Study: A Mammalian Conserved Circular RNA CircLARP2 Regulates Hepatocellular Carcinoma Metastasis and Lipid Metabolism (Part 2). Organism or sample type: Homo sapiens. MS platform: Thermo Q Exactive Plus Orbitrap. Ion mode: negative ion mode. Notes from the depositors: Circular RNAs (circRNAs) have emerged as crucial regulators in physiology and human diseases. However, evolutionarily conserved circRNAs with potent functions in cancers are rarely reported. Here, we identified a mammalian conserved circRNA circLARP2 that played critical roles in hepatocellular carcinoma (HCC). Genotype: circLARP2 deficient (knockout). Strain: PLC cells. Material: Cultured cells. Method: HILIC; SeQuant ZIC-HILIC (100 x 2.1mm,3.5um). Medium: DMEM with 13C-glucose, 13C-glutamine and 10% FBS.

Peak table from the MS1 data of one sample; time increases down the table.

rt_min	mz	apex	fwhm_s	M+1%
2.78	889.565	1.5e5	45	-
2.80	374.255	5.4e5	3	19
2.80	394.891	2.7e5	32	-
2.81	888.561	2.2e5	48	-
2.81	213.113	1.7e5	2	-
2.81	885.551	2.5e5	45	-
2.81	152.035	2.1e5	2	-
2.81	887.558	1.7e5	41	-
2.83	329.955	1.4e5	2	-
2.84	173.118	2.0e5	2	-
2.86	372.239	1.4e5	4	-
2.87	326.903	2.2e5	38	-
2.87	649.174	1.9e5	2	47
2.89	217.087	2.7e5	2	-
2.89	362.875	2.2e5	35	-
2.90	215.129	4.5e5	2	12
2.90	367.906	2.1e5	67	-
2.91	179.071	1.5e5	4	-
2.91	449.276	5.7e5	3	24
2.94	187.942	6.9e5	99	-
2.94	119.907	1.6e5	33	-
2.95	159.103	3.0e5	2	-
2.95	310.164	4.8e5	2	20
3.00	129.936	2.0e5	40	-
3.00	773.558	1.4e5	56	-
3.01	251.092	1.4e5	2	-
3.02	221.082	2.2e5	3	-
3.04	299.919	3.2e5	84	-
3.06	345.228	2.1e5	9	27
3.08	251.096	1.9e5	3	-
3.08	357.093	2.4e5	2	-
3.08	397.221	1.9e5	3	31
3.08	289.106	1.8e5	2	-
3.10	221.118	4.1e5	2	14
3.10	317.101	2.7e5	2	23
3.11	229.144	2.3e5	2	-
3.12	399.239	1.5e5	3	-
3.12	327.218	1.8e5	5	-
3.13	207.103	8.6e5	2	12
3.13	251.092	2.4e5	2	-
